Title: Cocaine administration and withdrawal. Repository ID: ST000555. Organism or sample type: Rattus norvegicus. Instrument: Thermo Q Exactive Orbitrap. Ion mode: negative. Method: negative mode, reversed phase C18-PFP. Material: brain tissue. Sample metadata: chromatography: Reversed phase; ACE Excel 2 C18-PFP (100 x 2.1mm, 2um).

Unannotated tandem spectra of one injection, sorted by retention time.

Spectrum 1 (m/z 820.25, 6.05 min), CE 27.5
{419.23 3 / 673.46 24 / 697.43 2 / 699.53 100 / 700.56 13 / 743.43 15 / 756.46 2 / 758.49 49}

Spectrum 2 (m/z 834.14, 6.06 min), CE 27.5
{699.62 23 / 700.71 100 / 701.65 48 / 702.74 12 / 711.70 2 / 741.77 20 / 742.64 78 / 743.73 48 / 744.64 7 / 816.75 3}

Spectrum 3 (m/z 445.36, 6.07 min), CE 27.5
{190.99 10 / 295.23 5 / 313.31 100 / 314.39 20 / 331.34 4 / 415.31 34 / 416.41 12 / 427.34 13 / 428.39 4}

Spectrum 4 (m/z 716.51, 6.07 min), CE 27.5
{253.27 3 / 254.36 3 / 255.23 33 / 256.36 3 / 281.29 100 / 282.31 15 / 434.30 2 / 452.22 14 / 478.41 2 / 627.60 11}

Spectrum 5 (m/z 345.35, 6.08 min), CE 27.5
{313.34 100 / 314.24 14 / 331.28 4}

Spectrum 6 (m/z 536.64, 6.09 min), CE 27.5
{207.16 19 / 310.28 47 / 311.33 58 / 336.35 100 / 337.32 20 / 352.32 19 / 488.53 15 / 504.57 32 / 506.51 96 / 507.63 35}

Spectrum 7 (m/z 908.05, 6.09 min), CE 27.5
{744.56 13 / 747.61 14 / 771.71 19 / 773.77 12 / 785.49 15 / 827.10 15 / 830.79 21 / 832.40 100 / 844.53 34 / 845.59 45}

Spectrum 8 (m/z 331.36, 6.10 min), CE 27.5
{313.29 100 / 314.28 16 / 331.26 3}

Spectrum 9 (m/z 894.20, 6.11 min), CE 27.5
{747.47 21 / 771.66 2 / 772.85 3 / 773.56 26 / 774.56 4 / 816.71 3 / 817.62 4 / 818.59 2 / 832.51 100}

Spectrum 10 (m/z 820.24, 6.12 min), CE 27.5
{670.29 10 / 673.37 24 / 688.67 10 / 697.47 16 / 698.65 15 / 699.54 100 / 700.45 10 / 743.55 15 / 758.45 51 / 801.42 10}

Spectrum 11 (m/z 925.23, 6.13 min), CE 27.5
{487.29 9 / 494.41 4 / 663.13 33 / 664.16 8 / 837.27 100 / 838.14 18 / 863.70 4 / 894.59 2 / 903.66 8 / 904.43 2}

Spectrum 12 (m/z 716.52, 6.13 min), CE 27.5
{253.20 2 / 255.22 33 / 256.29 3 / 281.24 100 / 282.25 14 / 452.34 13 / 627.73 12}

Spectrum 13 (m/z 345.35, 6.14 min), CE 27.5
{313.31 100 / 314.35 24 / 331.31 5}

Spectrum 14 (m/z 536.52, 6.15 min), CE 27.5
{207.21 16 / 310.48 55 / 311.29 48 / 336.31 90 / 337.43 21 / 352.38 20 / 504.49 32 / 505.77 18 / 506.55 100 / 507.49 34}

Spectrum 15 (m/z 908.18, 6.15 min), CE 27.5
{581.36 11 / 744.61 34 / 745.69 11 / 759.45 16 / 771.67 13 / 773.71 15 / 785.48 15 / 832.35 100 / 844.26 26 / 845.26 12}

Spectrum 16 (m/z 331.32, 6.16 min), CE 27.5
{313.33 100 / 314.32 14 / 331.21 3}

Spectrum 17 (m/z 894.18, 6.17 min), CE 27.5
{730.54 2 / 746.84 3 / 747.49 26 / 772.94 2 / 773.57 29 / 774.53 4 / 817.49 4 / 832.43 100}

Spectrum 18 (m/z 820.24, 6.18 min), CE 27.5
{659.57 31 / 670.11 6 / 671.42 6 / 673.45 13 / 697.64 8 / 699.44 100 / 700.50 8 / 743.33 21 / 757.48 5 / 758.56 50}

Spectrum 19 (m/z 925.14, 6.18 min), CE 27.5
{487.17 8 / 494.33 2 / 663.18 32 / 664.20 5 / 762.43 6 / 837.17 100 / 838.05 16 / 863.73 5 / 903.38 4 / 904.07 4}

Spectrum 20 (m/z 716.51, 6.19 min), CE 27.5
{253.25 2 / 255.16 34 / 256.31 3 / 281.22 100 / 282.23 12 / 452.25 17 / 478.35 2 / 627.54 13}

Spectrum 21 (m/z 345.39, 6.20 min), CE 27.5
{313.24 100 / 314.26 23 / 331.23 5}

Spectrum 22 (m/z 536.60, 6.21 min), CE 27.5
{207.21 18 / 293.31 15 / 310.34 45 / 311.31 58 / 336.32 100 / 337.37 20 / 352.31 21 / 504.52 33 / 506.54 97 / 507.59 32}

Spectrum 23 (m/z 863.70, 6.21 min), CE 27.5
{540.26 100 / 690.22 52 / 701.69 47 / 708.26 68 / 810.77 27 / 822.32 47 / 823.37 74 / 824.38 55 / 833.69 30 / 845.71 43}

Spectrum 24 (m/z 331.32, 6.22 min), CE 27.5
{313.29 100 / 314.23 15 / 331.22 3}

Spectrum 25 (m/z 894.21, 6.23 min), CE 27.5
{747.59 24 / 773.47 28 / 774.43 7 / 817.32 3 / 832.47 100}

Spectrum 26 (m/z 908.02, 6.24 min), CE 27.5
{744.43 50 / 745.54 74 / 760.49 61 / 830.48 63 / 832.43 46 / 844.41 100 / 845.57 61 / 863.45 51 / 875.85 99 / 876.63 70}

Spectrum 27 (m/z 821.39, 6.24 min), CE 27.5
{659.55 100 / 660.50 9 / 673.45 16 / 699.45 52 / 700.44 16 / 701.64 6 / 731.46 6 / 743.38 7 / 758.56 22 / 759.57 4}

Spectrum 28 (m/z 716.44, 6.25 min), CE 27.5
{253.28 3 / 255.24 31 / 256.23 3 / 281.27 100 / 282.30 10 / 452.33 16 / 627.62 9 / 659.51 2 / 698.48 2}

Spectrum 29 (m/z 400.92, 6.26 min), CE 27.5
{294.92 91 / 295.95 4 / 400.91 100}

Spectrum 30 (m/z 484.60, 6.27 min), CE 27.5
{400.86 2 / 440.95 100 / 461.62 3 / 463.34 2 / 467.20 3}

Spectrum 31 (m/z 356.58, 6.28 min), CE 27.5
{224.88 4 / 256.66 4 / 294.90 90 / 309.50 4 / 311.01 24 / 312.45 100 / 313.25 4 / 333.83 5 / 337.31 13 / 338.67 5}

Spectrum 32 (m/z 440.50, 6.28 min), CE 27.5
{334.82 6 / 378.30 5 / 400.89 100 / 401.84 5 / 402.88 2}

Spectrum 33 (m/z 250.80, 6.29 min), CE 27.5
{178.99 2 / 188.97 16 / 206.63 100 / 233.20 8 / 234.22 5 / 235.10 8}

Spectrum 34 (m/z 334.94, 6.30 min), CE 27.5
{294.90 100 / 295.95 2}

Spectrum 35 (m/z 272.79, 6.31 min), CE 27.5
{228.87 100}

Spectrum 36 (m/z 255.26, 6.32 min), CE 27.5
{80.83 12 / 127.00 10 / 192.21 16 / 210.58 23 / 211.19 32 / 212.11 29 / 227.30 16 / 236.99 100 / 238.17 15 / 255.08 60}

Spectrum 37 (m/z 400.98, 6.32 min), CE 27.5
{294.91 65 / 295.91 3 / 356.86 6 / 377.97 11 / 382.87 5 / 386.92 4 / 400.87 100}

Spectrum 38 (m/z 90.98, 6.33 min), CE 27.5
{59.03 4 / 70.86 6 / 89.07 3 / 90.95 100}

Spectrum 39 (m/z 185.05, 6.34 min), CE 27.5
{88.96 62 / 97.08 18 / 115.02 36 / 126.35 11 / 131.96 12 / 140.13 45 / 141.05 100 / 166.21 32 / 167.05 83 / 185.18 57}

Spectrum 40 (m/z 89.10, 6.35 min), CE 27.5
{88.03 6 / 88.94 100}

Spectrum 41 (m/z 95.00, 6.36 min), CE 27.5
{94.08 6 / 94.92 100}

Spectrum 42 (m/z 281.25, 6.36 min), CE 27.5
{205.05 8 / 235.06 6 / 236.94 100 / 240.90 19 / 244.63 8 / 253.24 16 / 254.01 6 / 258.84 6 / 262.71 69 / 281.06 35}

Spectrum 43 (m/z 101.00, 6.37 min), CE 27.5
{57.03 18 / 101.01 100}

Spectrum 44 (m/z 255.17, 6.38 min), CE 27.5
{236.84 100 / 237.94 4 / 255.09 17}

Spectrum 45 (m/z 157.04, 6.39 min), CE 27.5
{99.12 1 / 111.10 1 / 113.01 5 / 124.94 1 / 127.86 1 / 138.00 1 / 138.99 9 / 156.97 100}

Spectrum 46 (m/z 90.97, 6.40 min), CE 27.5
{58.98 6 / 70.95 5 / 88.94 2 / 90.99 100}

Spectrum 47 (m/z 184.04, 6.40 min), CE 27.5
{88.97 58 / 96.95 10 / 100.98 26 / 110.82 21 / 125.00 25 / 138.97 100 / 139.96 18 / 140.93 29 / 165.02 88 / 166.11 29}

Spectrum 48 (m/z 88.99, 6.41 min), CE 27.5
{88.97 100}

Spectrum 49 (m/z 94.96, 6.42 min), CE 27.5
{93.93 5 / 94.88 100}

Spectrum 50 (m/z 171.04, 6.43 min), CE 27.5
{124.94 2 / 126.95 39 / 128.77 2 / 139.95 1 / 140.94 3 / 152.00 3 / 153.09 14 / 154.12 2 / 163.03 2 / 171.00 100}

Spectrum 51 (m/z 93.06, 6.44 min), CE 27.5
{92.34 7 / 92.99 100}

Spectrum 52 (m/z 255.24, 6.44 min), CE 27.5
{236.80 100 / 237.88 3 / 246.09 4 / 246.94 3 / 254.98 15}

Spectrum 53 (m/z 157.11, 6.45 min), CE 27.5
{112.97 7 / 114.88 2 / 129.16 1 / 138.18 3 / 138.98 9 / 148.81 1 / 157.04 100}

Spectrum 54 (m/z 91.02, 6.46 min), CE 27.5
{59.04 7 / 70.96 6 / 89.00 2 / 90.96 100}

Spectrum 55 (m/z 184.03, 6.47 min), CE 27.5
{56.86 12 / 89.03 56 / 97.07 8 / 138.91 100 / 140.05 13 / 141.08 15 / 155.19 9 / 164.94 35 / 168.16 7 / 184.05 7}

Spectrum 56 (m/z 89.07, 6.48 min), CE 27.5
{88.89 100}

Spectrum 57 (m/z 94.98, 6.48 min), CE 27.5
{94.87 100}

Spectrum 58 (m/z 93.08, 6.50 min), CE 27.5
{92.94 100}

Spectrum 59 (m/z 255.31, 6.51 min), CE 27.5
{210.93 3 / 232.28 2 / 236.93 100 / 237.89 9 / 245.98 3 / 246.95 5 / 255.11 12}

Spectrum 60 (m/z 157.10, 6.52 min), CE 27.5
{111.00 1 / 112.92 5 / 114.15 1 / 126.89 1 / 128.10 1 / 137.94 1 / 138.94 7 / 147.82 1 / 149.00 1 / 157.06 100}

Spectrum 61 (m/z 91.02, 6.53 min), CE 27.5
{59.00 4 / 70.92 6 / 89.03 5 / 90.95 100}

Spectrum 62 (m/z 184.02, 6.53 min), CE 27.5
{89.02 56 / 109.14 23 / 121.15 9 / 137.97 8 / 139.00 64 / 139.92 11 / 141.01 13 / 151.99 15 / 165.10 100 / 165.99 14}

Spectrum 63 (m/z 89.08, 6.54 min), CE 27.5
{88.00 7 / 88.96 100}

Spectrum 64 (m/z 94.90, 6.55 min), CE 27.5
{94.07 8 / 94.87 100}

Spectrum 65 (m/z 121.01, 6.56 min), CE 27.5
{76.90 4 / 78.03 1 / 120.87 100}

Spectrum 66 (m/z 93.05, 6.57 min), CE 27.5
{91.85 1 / 92.97 100}

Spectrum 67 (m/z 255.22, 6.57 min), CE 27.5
{182.09 3 / 193.12 4 / 210.94 6 / 226.83 2 / 236.96 100 / 237.94 5 / 245.88 4 / 246.91 11 / 255.02 27}

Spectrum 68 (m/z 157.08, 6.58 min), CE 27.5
{95.13 1 / 100.98 1 / 111.12 4 / 112.08 2 / 113.06 4 / 114.12 2 / 116.89 1 / 126.85 1 / 139.15 5 / 157.04 100}

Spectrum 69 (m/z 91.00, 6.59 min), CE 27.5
{58.94 4 / 70.88 5 / 88.93 3 / 90.97 100}

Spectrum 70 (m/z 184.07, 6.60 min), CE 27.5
{56.95 17 / 69.16 13 / 88.91 56 / 96.89 16 / 123.02 14 / 125.03 18 / 138.96 75 / 154.98 29 / 164.98 100 / 166.00 12}

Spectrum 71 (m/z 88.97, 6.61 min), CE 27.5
{88.05 3 / 89.03 100}

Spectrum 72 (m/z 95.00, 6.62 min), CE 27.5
{94.23 11 / 94.92 100}

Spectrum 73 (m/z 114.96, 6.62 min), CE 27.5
{70.93 2 / 87.06 1 / 96.85 3 / 114.98 100}

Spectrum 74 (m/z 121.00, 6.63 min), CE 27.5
{76.91 4 / 78.02 1 / 121.03 100}

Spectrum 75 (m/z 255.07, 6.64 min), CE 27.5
{234.03 4 / 235.71 12 / 236.90 100 / 237.96 8 / 246.17 8 / 255.02 33}

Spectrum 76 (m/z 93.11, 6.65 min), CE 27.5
{92.88 100}

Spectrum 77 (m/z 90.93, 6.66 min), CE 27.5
{58.92 5 / 71.01 6 / 88.94 4 / 90.89 100}

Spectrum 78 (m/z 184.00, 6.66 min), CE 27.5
{56.87 12 / 89.04 56 / 97.19 9 / 108.89 14 / 138.99 100 / 140.04 24 / 153.97 6 / 154.99 19 / 165.09 42 / 165.94 10}

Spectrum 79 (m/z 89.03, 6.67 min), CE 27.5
{70.89 1 / 88.93 100}

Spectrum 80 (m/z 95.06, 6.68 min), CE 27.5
{94.87 100}

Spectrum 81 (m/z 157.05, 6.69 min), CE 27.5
{99.04 1 / 100.86 1 / 102.07 2 / 112.91 5 / 114.01 1 / 114.98 1 / 138.02 1 / 139.00 5 / 157.06 100}

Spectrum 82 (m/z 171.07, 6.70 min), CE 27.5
{112.11 2 / 115.11 3 / 124.94 5 / 126.06 6 / 127.16 11 / 128.09 4 / 152.06 5 / 153.10 17 / 154.08 7 / 171.04 100}

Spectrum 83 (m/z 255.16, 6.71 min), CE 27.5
{156.86 2 / 200.10 2 / 211.12 3 / 224.12 2 / 236.85 100 / 237.84 6 / 246.11 5 / 255.09 23}

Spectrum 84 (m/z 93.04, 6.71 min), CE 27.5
{92.97 100}

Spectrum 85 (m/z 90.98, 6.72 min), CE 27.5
{59.04 4 / 70.92 7 / 89.01 4 / 90.99 100}

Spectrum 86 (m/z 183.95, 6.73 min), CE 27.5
{68.93 16 / 89.06 37 / 100.97 13 / 109.94 9 / 111.02 12 / 124.95 10 / 139.00 100 / 155.10 8 / 165.03 40 / 166.00 25}

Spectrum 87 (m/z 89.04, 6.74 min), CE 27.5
{88.27 13 / 88.91 100}

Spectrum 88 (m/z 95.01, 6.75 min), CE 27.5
{94.91 100}

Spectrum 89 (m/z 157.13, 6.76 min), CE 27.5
{99.10 1 / 100.98 1 / 111.23 2 / 113.03 4 / 114.28 2 / 127.03 1 / 138.18 1 / 139.12 5 / 157.05 100}

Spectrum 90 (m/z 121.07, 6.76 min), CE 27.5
{76.96 2 / 120.98 100}

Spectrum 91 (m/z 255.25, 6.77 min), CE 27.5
{192.07 2 / 211.08 6 / 221.90 3 / 236.79 100 / 238.02 11 / 245.28 4 / 246.31 20 / 247.28 7 / 255.14 24}

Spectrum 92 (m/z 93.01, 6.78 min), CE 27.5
{92.90 100}

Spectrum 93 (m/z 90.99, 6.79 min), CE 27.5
{59.01 4 / 70.96 6 / 89.05 4 / 90.89 100}

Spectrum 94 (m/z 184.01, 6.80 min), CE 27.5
{69.01 18 / 88.93 65 / 138.03 11 / 138.97 100 / 140.21 37 / 141.02 27 / 150.95 10 / 155.03 47 / 164.89 56 / 184.39 10}

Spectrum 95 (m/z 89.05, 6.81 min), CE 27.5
{88.07 8 / 88.92 100}

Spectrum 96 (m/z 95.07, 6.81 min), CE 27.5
{94.05 9 / 94.97 100}

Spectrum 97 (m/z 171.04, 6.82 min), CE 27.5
{74.78 2 / 125.11 10 / 126.54 5 / 127.25 25 / 137.89 3 / 149.97 2 / 152.42 3 / 153.10 17 / 153.85 4 / 171.10 100}

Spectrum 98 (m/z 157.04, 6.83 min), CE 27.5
{84.91 1 / 113.00 8 / 127.07 1 / 138.22 1 / 139.01 6 / 157.00 100}

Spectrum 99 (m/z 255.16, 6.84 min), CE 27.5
{196.99 2 / 210.99 7 / 235.84 9 / 236.93 100 / 237.92 5 / 245.43 7 / 246.13 7 / 246.95 3 / 254.78 26}

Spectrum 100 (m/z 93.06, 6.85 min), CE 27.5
{92.09 4 / 92.95 100}

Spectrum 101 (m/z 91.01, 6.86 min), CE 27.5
{58.98 6 / 70.98 10 / 88.95 3 / 90.98 100}

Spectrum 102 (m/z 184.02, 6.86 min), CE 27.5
{68.95 9 / 88.96 42 / 101.02 16 / 139.09 100 / 139.90 16 / 141.12 8 / 155.03 11 / 156.22 7 / 165.11 59 / 169.38 8}

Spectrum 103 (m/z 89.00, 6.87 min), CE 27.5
{88.90 100}

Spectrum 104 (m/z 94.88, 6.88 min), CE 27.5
{93.97 6 / 94.92 100}

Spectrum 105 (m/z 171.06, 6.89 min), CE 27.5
{94.90 2 / 98.91 4 / 107.99 3 / 124.92 4 / 125.93 7 / 127.02 29 / 142.05 3 / 151.89 2 / 152.96 20 / 171.08 100}

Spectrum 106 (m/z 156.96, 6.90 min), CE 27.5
{82.96 2 / 108.94 1 / 111.26 3 / 112.46 2 / 113.12 3 / 129.03 1 / 138.87 8 / 157.11 100}

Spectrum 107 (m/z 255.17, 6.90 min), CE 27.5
{182.94 4 / 192.93 4 / 194.82 4 / 209.13 4 / 211.08 15 / 236.34 35 / 236.97 100 / 238.04 9 / 246.97 6 / 255.31 26}

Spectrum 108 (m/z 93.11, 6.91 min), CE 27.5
{92.92 100}

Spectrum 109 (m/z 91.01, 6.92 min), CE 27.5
{58.89 6 / 70.89 8 / 88.93 4 / 90.91 100}

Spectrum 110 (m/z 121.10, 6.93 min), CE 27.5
{77.00 2 / 93.01 2 / 120.98 100}

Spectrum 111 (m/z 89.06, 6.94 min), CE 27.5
{88.08 11 / 88.91 100}

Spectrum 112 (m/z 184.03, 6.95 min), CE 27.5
{69.03 14 / 88.93 30 / 97.19 23 / 112.90 14 / 139.09 100 / 140.11 14 / 141.10 14 / 155.18 35 / 164.98 88 / 165.91 16}

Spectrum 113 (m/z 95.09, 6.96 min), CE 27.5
{61.99 1 / 94.95 100}

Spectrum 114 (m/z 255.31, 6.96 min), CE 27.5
{211.13 9 / 212.13 5 / 226.95 4 / 232.97 4 / 235.97 12 / 237.01 100 / 238.15 9 / 246.01 16 / 246.85 5 / 254.97 46}

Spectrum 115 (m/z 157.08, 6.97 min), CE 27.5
{71.09 1 / 111.03 1 / 112.07 1 / 112.96 7 / 113.97 3 / 125.85 1 / 128.01 1 / 139.05 3 / 141.07 1 / 157.11 100}

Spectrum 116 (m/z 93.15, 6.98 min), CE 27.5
{92.92 100}

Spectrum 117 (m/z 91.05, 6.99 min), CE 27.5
{59.01 5 / 70.98 7 / 89.03 2 / 90.98 100}

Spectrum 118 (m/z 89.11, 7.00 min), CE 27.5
{58.98 1 / 88.95 100}
